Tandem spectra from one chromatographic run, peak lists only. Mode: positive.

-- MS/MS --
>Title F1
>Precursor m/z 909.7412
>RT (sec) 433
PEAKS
mz[151.1166]=42
mz[184.0733]=100
mz[209.1175]=42
mz[259.2183]=45
mz[282.1773]=43
mz[523.3383]=52
mz[580.2704]=42
mz[845.5122]=51
mz[906.7006]=56
mz[907.6097]=53

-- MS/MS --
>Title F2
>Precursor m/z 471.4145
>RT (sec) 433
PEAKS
mz[72.0903]=54
mz[95.0597]=63
mz[95.0830]=53
mz[125.0596]=60
mz[161.0972]=53
mz[165.0790]=60
mz[172.1302]=69
mz[265.1039]=57
mz[407.2859]=60
mz[469.3427]=100

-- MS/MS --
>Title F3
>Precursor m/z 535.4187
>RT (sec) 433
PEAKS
mz[109.0784]=39
mz[190.1525]=39
mz[197.0730]=68
mz[198.9921]=37
mz[211.0965]=43
mz[220.1319]=37
mz[260.1733]=44
mz[321.2357]=38
mz[493.3328]=100
mz[533.3591]=98

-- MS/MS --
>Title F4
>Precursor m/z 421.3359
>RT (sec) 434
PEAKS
mz[119.0863]=92
mz[121.1001]=78
mz[145.0951]=100
mz[171.1119]=100
mz[205.2000]=90
mz[233.2110]=96
mz[313.1966]=82
mz[355.3718]=94
mz[405.3008]=94
mz[419.2580]=88

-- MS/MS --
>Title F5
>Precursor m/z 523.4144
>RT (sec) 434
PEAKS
mz[121.1042]=19
mz[124.0876]=21
mz[201.1592]=20
mz[203.1812]=20
mz[211.0918]=100
mz[313.2713]=56
mz[314.2774]=19
mz[336.2592]=18
mz[521.3440]=84
mz[521.4203]=19

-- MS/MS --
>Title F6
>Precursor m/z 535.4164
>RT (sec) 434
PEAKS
mz[153.9696]=35
mz[165.1661]=34
mz[171.0677]=39
mz[204.1332]=34
mz[211.0962]=44
mz[291.1500]=41
mz[325.2797]=35
mz[493.3253]=61
mz[533.3436]=85
mz[533.3815]=100

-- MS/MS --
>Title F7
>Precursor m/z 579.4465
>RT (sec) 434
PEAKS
mz[103.0802]=21
mz[131.1042]=21
mz[267.1187]=100
mz[307.1624]=31
mz[313.3198]=21
mz[323.1407]=42
mz[323.2315]=26
mz[390.3582]=21
mz[576.4006]=26
mz[577.4030]=47

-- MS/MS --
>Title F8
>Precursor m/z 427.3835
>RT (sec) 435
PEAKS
mz[94.0736]=52
mz[107.0836]=100
mz[161.0620]=50
mz[163.1051]=52
mz[163.1457]=52
mz[175.1754]=50
mz[203.1854]=52
mz[319.3001]=54
mz[425.2888]=76
mz[425.3653]=50

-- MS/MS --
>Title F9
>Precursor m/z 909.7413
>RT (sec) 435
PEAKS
mz[133.1040]=34
mz[137.1002]=35
mz[211.1360]=37
mz[319.1935]=34
mz[523.3571]=76
mz[524.3623]=48
mz[585.3231]=34
mz[906.6465]=38
mz[907.5657]=100
mz[907.6277]=38

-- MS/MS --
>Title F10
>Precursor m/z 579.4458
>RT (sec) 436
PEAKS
mz[122.8392]=19
mz[179.1083]=21
mz[239.1796]=21
mz[267.1183]=100
mz[298.1543]=18
mz[321.1292]=27
mz[323.1433]=58
mz[349.2767]=20
mz[576.4132]=24
mz[577.4162]=75

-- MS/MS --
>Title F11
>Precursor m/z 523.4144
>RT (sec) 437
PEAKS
mz[209.0786]=17
mz[210.0817]=5
mz[211.0945]=35
mz[212.0960]=8
mz[245.1449]=6
mz[257.2439]=5
mz[267.1213]=28
mz[313.2737]=32
mz[314.2743]=5
mz[521.3451]=100

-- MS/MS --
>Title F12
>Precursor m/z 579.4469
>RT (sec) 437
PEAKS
mz[121.0956]=26
mz[207.1362]=27
mz[227.1264]=23
mz[233.1294]=23
mz[267.1149]=35
mz[298.3297]=23
mz[299.7465]=23
mz[323.1890]=28
mz[327.2125]=23
mz[577.3936]=100

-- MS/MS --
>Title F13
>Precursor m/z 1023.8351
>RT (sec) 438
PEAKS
mz[211.0945]=3
mz[521.3451]=13
mz[522.3464]=5
mz[523.3618]=100
mz[524.3643]=30
mz[525.3668]=6

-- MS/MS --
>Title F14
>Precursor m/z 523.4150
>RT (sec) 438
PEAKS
mz[209.0788]=11
mz[211.0930]=31
mz[212.0935]=8
mz[245.1429]=7
mz[267.1204]=22
mz[313.2721]=12
mz[314.2625]=9
mz[339.2860]=8
mz[508.2338]=7
mz[521.3442]=100

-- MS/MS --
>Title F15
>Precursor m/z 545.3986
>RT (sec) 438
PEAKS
mz[161.1481]=15
mz[211.0952]=13
mz[215.0656]=26
mz[233.0751]=100
mz[234.0770]=16
mz[289.1016]=47
mz[309.2728]=13
mz[339.2968]=38
mz[488.3775]=15
mz[543.4152]=18

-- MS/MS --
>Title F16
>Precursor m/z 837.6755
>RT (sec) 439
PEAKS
mz[171.1044]=79
mz[273.1359]=56
mz[317.1794]=53
mz[505.3240]=60
mz[509.3298]=61
mz[523.3641]=86
mz[524.3640]=64
mz[833.5590]=53
mz[835.5328]=87
mz[835.5837]=100

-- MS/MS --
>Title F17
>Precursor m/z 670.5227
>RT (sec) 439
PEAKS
mz[305.2178]=42
mz[397.2250]=47
mz[399.2170]=40
mz[401.2269]=66
mz[402.2384]=41
mz[451.3554]=39
mz[634.9266]=38
mz[667.4603]=100
mz[668.3880]=72
mz[668.4707]=40

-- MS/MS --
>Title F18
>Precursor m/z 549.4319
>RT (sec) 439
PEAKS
mz[165.1609]=39
mz[180.1076]=43
mz[209.0739]=54
mz[233.0762]=43
mz[280.7398]=46
mz[298.3516]=41
mz[339.2851]=82
mz[458.7908]=39
mz[546.3516]=39
mz[547.3558]=100

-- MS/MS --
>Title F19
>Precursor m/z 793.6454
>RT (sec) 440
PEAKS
mz[135.1398]=45
mz[203.1485]=45
mz[215.1422]=48
mz[389.1921]=51
mz[418.2184]=68
mz[523.3708]=52
mz[640.3384]=44
mz[731.4835]=45
mz[737.5046]=43
mz[791.5285]=100

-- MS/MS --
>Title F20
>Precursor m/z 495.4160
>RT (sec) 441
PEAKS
mz[147.1213]=26
mz[192.1488]=25
mz[259.1418]=23
mz[313.2701]=100
mz[337.6572]=25
mz[381.2644]=23
mz[397.8824]=29
mz[432.3329]=22
mz[469.3383]=26
mz[493.3627]=29

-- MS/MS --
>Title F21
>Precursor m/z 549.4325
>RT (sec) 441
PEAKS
mz[175.1464]=13
mz[209.0791]=20
mz[211.0911]=31
mz[215.0868]=18
mz[267.1239]=17
mz[289.2327]=14
mz[336.1833]=14
mz[339.2863]=18
mz[450.3117]=15
mz[547.3586]=100

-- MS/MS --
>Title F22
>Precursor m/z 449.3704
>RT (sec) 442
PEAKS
mz[92.0575]=77
mz[95.0909]=98
mz[103.0560]=88
mz[124.0478]=74
mz[133.1018]=100
mz[144.0909]=78
mz[147.0780]=85
mz[165.1048]=77
mz[258.1633]=91
mz[410.3303]=85

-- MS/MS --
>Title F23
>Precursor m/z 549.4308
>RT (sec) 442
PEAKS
mz[168.1672]=31
mz[209.0821]=33
mz[248.0497]=32
mz[340.2897]=37
mz[421.2538]=32
mz[531.3671]=34
mz[533.4135]=31
mz[533.4870]=32
mz[547.3671]=100
mz[547.4759]=44

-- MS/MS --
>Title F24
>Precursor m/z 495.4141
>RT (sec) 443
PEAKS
mz[93.0695]=59
mz[184.0844]=62
mz[207.0072]=59
mz[234.1474]=68
mz[243.2408]=60
mz[279.1629]=72
mz[379.3073]=75
mz[491.5037]=64
mz[493.3469]=75
mz[493.3747]=100

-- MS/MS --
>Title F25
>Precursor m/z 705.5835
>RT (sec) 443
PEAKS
mz[192.0000]=60
mz[199.1495]=64
mz[281.1933]=54
mz[321.1543]=50
mz[333.2048]=64
mz[334.1659]=52
mz[377.2262]=85
mz[449.3260]=100
mz[476.2556]=50
mz[703.4674]=85

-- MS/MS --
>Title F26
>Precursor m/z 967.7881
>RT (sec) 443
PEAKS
mz[109.0994]=25
mz[227.1263]=20
mz[237.1664]=16
mz[239.0904]=16
mz[310.1846]=18
mz[369.2359]=16
mz[449.3190]=100
mz[450.3366]=17
mz[963.6393]=16
mz[964.6627]=17

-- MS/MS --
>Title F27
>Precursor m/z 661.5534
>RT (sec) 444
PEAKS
mz[107.0877]=59
mz[125.1131]=39
mz[133.0674]=41
mz[183.0364]=41
mz[333.1685]=53
mz[385.2365]=41
mz[447.6784]=41
mz[521.3894]=57
mz[645.4175]=44
mz[659.4407]=100

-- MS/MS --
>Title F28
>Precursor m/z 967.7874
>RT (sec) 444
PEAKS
mz[187.1472]=39
mz[199.1502]=33
mz[449.3229]=100
mz[450.3281]=73
mz[451.3237]=34
mz[455.3513]=54
mz[507.3604]=40
mz[601.4126]=39
mz[637.4034]=34
mz[965.6202]=34

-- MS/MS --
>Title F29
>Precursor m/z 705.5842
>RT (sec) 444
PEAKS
mz[123.0840]=55
mz[167.1115]=80
mz[261.1240]=54
mz[279.1197]=56
mz[391.2506]=90
mz[524.3632]=55
mz[634.4621]=59
mz[702.4390]=74
mz[702.4838]=59
mz[703.4693]=100

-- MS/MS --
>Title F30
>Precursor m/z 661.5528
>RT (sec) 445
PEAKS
mz[107.0878]=29
mz[145.1048]=26
mz[164.9338]=27
mz[249.1096]=30
mz[313.2691]=43
mz[333.1715]=67
mz[359.2213]=33
mz[386.2404]=42
mz[455.3393]=27
mz[659.4442]=100

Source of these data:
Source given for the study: LapTop
MS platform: maXis
Study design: 47 runs from 96-well plate positions, measured on a maXis instrument.
Data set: LapTop v2
